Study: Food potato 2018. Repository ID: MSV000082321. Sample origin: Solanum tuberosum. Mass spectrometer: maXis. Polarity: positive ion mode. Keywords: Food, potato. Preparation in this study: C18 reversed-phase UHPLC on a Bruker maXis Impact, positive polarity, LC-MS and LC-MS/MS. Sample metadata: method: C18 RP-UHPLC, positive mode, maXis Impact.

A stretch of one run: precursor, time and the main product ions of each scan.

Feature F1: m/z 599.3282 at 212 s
m/z: 70.0635 86.0938 129.0979 173.1229 174.1255 187.1016 188.1044 201.1169 230.0709 287.0898 372.1782 400.1717 412.2798 469.1900 470.2616 487.2017 572.2868 585.2833
INTENSITY: 62 100 138 564 61 999 91 84 36 144 54 50 71 66 38 57 46 92

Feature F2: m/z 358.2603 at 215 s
m/z: 86.0938 87.0962 120.0792 129.0969 132.0978 163.0341 199.1751 200.1782 227.1692 245.1803 246.1832
INTENSITY: 999 103 22 27 41 27 470 25 39 182 22

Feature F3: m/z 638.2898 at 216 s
m/z: 123.0397 165.0491 177.0485 221.1216 222.1058 223.1086 236.1216 293.1779 294.1809 310.2046 396.2190 456.2370 457.2314 458.2314 474.2472 475.2506 476.2517 638.2900
INTENSITY: 41 42 29 30 999 143 94 751 138 30 56 807 292 67 854 240 32 292

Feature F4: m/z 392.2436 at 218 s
m/z: 86.0939 87.0978 103.0483 120.0766 121.0808 132.0983 166.0822 199.1738 233.1570 261.1519 279.1617
INTENSITY: 258 22 22 999 84 39 36 52 126 26 165

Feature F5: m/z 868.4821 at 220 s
m/z: 866.4648 868.4822
INTENSITY: 45 999

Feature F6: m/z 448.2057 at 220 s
m/z: 107.0835 120.0765 125.0553 129.0983 143.0682 145.0965 147.1117 151.0680 159.1139 163.1065 164.1103 173.0913 174.0946 187.1071 191.1015 205.1174 215.0997 233.1104
INTENSITY: 74 172 134 92 71 192 70 80 71 999 142 237 66 284 253 171 223 208

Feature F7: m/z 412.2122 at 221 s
m/z: 72.0795 84.0782 86.0937 110.0674 120.0774 121.0806 129.0986 136.0695 143.1112 166.0797 219.1419 220.1435 247.1361 266.1508
INTENSITY: 47 46 40 38 999 108 49 24 38 66 274 27 26 25

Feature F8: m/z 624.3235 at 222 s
m/z: 86.0941 120.0776 129.0986 166.0820 185.1602 187.1031 207.1064 253.1115 326.1629 393.9609 448.2376 475.9826 477.9778 539.9929 558.0044 570.3104 571.3130 622.0138
INTENSITY: 23 57 46 115 53 30 25 117 59 23 40 24 47 115 43 57 21 999

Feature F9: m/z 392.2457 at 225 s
m/z: 84.0795 86.0943 103.0523 120.0774 121.0805 129.0985 132.0995 166.0818 199.1762 227.1672 233.1589 234.1619 279.1655
INTENSITY: 27 375 25 999 110 21 36 54 221 53 128 26 128

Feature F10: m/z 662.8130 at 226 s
m/z: 70.0642 84.0788 86.0948 120.0780 129.0994 173.1250 174.1276 201.1198 230.0714 240.1293 263.1339 264.1368 359.1127 373.1685 430.1867 504.2723 559.2258 602.2310
INTENSITY: 73 35 44 62 113 416 38 127 76 34 999 151 64 32 47 29 32 66

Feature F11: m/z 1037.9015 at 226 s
m/z: 110.0686 120.0784 130.0620 159.0886 175.1047 221.0988 249.0935 250.0967 320.1291 435.1547 436.1581 994.1286 994.3776 994.6271 1019.3940 1033.6434 1033.9017 1037.9015
INTENSITY: 122 107 114 228 114 648 949 113 342 898 222 88 90 97 90 90 94 999

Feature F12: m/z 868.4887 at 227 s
m/z: 865.4553 866.4739 868.4886
INTENSITY: 20 888 999

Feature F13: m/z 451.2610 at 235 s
m/z: 85.0275 114.0889 120.0796 126.1262 129.0531 136.0742 145.0475 147.0623 157.0994 253.1902 254.1913 271.2009 272.2057 396.3201 397.3296 414.3313 415.3351 416.3376
INTENSITY: 104 22 36 22 58 24 37 30 40 126 30 97 23 64 26 999 254 48

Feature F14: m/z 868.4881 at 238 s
m/z: 866.4726 868.4891
INTENSITY: 29 999

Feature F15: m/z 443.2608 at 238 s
m/z: 85.0268 129.0517 398.3339 399.3372 400.3404
INTENSITY: 44 42 999 308 42

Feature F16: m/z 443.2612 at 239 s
m/z: 85.0266 129.0511 398.3341 399.3374 400.3418
INTENSITY: 50 38 999 304 41

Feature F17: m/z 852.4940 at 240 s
m/z: 850.4785 852.4950
INTENSITY: 24 999

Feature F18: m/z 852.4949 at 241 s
m/z: 852.4948 852.8858 852.9877
INTENSITY: 999 31 21

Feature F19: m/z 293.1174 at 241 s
m/z: 83.0474 85.0267 95.0470 97.0275 97.0624 99.0410 109.0246 111.0420 113.0192 113.0569 117.0506 125.0557 127.0366 129.0526 147.0616 153.0512 157.0463 171.0616
INTENSITY: 283 999 101 93 108 117 114 654 102 99 96 96 119 411 111 575 103 274

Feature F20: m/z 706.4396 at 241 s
m/z: 704.4236 706.4393
INTENSITY: 6 999

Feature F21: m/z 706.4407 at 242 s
m/z: 704.4244 706.4399
INTENSITY: 42 999

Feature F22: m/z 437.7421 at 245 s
m/z: 71.0487 85.0272 98.0945 111.0419 129.0515 136.0729 147.0627 398.3354 399.3388 400.3442 437.7439
INTENSITY: 27 74 37 23 100 40 28 999 358 54 50

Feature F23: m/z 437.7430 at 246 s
m/z: 83.0485 84.0783 85.0273 98.0972 111.0427 120.0788 129.0502 129.1003 130.0540 136.0724 147.0622 153.0498 380.3341 398.3353 399.3379 400.3447 437.7430
INTENSITY: 25 45 87 20 33 24 82 39 23 76 39 23 22 999 300 63 35

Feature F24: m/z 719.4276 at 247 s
m/z: 86.0950 129.0992 141.0994 169.0947 187.1410 215.1350 245.1820 252.1304 270.1404 287.0951 400.1779 412.2863 514.3165 588.3318 588.8386 597.3414 597.8412 698.3738
INTENSITY: 706 294 241 478 677 239 450 999 699 211 290 252 548 376 259 256 216 315

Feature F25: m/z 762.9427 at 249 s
m/z: 86.0954 169.0945 173.1258 187.1411 201.1210 215.1353 245.1827 252.1302 270.1410 365.2132 383.2243 412.2871 514.3167 515.3200 631.8502 632.3517 640.8547 641.3567
INTENSITY: 449 423 718 428 240 317 448 999 726 186 219 202 652 222 271 263 262 196

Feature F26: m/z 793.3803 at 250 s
m/z: 120.0786 129.0996 173.1253 217.1295 245.1247 265.1502 338.1745 344.1923 509.2699 510.2737 528.2358 651.3011 658.3094 707.8455 708.3452 790.3810 790.8857 791.3873
INTENSITY: 230 181 222 707 999 249 261 376 641 247 198 191 216 287 302 398 529 293

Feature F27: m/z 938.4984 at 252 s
m/z: 894.5082 895.5107 896.5153 938.4976
INTENSITY: 48 24 7 999

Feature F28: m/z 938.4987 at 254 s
m/z: 129.1003 218.1464 383.3264 894.5089 895.5128 896.5143 935.4741 935.9739 936.4751 936.9724 938.4978
INTENSITY: 7 7 5 75 34 10 14 17 11 5 999

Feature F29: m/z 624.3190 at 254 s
m/z: 120.0786 129.0997 173.1255 217.1305 218.1451 245.1250 344.1922 393.9659 477.9828 539.9990 558.0086 622.0204
INTENSITY: 22 46 64 25 23 48 31 20 43 112 39 999

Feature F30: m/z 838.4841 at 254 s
m/z: 838.4832
INTENSITY: 999

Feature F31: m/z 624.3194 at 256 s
m/z: 173.1262 475.9865 477.9827 539.9991 558.0086 622.0203
INTENSITY: 20 22 46 107 35 999

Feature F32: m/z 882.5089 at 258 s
m/z: 86.0959 129.0513 129.1003 271.0567 880.4915 882.5082
INTENSITY: 6 5 7 7 24 999

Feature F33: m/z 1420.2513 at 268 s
m/z: 116.0693 217.1296 245.1254 263.1376 360.1867 1065.1993 1065.4441 1065.6886 1065.9440 1381.5624 1381.8846 1382.2299 1382.5819 1383.2295 1414.2435 1414.5756 1414.9103 1420.2491
INTENSITY: 93 90 103 50 119 38 57 54 35 70 56 79 41 36 50 46 43 999

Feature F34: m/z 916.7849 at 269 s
m/z: 260.1924 530.2266 539.2297 574.7479 631.7688 632.2689 673.3784 674.3813 697.2889 753.8004 761.8073 762.3103 772.4449 773.4484 818.3497 818.8565 900.5027 901.5042
INTENSITY: 270 257 311 411 501 391 999 347 297 292 643 384 724 264 387 361 743 387

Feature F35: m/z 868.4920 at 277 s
m/z: 129.1001 866.4878 868.4927
INTENSITY: 9 19 999

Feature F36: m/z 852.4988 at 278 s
m/z: 116.0682 120.0781 129.1014 136.0748 850.4789 852.4999
INTENSITY: 12 5 8 6 15 999

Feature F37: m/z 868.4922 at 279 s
m/z: 86.0944 129.1014 136.0747 217.1293 866.4802 868.4936
INTENSITY: 6 17 7 6 20 999

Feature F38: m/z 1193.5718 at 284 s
m/z: 228.1311 315.1253 357.1728 426.1567 443.1823 471.2143 514.2551 525.2242 542.2507 543.2504 556.2635 655.3309 656.3337 687.4321 756.3796 786.4913 914.5524 1193.5708
INTENSITY: 999 379 435 178 272 422 206 235 949 269 242 588 238 316 269 194 263 708

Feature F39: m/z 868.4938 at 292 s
m/z: 116.0688 120.0759 129.0998 136.0759 228.1258 229.1539 237.1168 866.4770 868.4949
INTENSITY: 27 34 13 23 8 9 9 24 999

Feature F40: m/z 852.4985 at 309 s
m/z: 129.1009 136.0747 850.4745 852.4998
INTENSITY: 11 15 20 999

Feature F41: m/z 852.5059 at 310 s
m/z: 850.4794 852.4998
INTENSITY: 35 999

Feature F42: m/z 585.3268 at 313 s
m/z: 123.1161 129.1006 159.0635 202.1085 216.1198 217.1223 242.1331 371.2111 372.2129 558.0076 585.3313
INTENSITY: 144 40 116 52 999 95 49 112 40 36 191

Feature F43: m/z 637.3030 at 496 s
m/z: 147.1159 239.0437 337.0212 338.0238 393.0852 394.0884 469.1144 525.1778 526.1797 527.1850 581.2395 582.2436 583.2458 637.3021
INTENSITY: 73 51 251 33 340 55 51 307 122 21 999 339 55 367

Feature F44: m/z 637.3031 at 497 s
m/z: 147.1153 239.0442 295.1062 337.0216 338.0247 393.0842 394.0859 469.1162 470.1178 525.1765 526.1806 581.2403 582.2416 583.2478 637.3016
INTENSITY: 89 33 22 369 52 425 73 74 25 385 120 999 365 56 344

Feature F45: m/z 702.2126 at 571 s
m/z: 149.0436 223.0618 225.0417 281.0514 285.0089 297.0824 299.0594 300.0643 301.0598 341.0177 355.0692 356.0705 357.0671 359.0294 360.0257 371.0995 372.1015 429.0836
INTENSITY: 132 417 270 118 298 120 553 156 101 148 999 291 194 460 140 291 95 194

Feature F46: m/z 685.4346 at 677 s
m/z: 685.4343
INTENSITY: 999
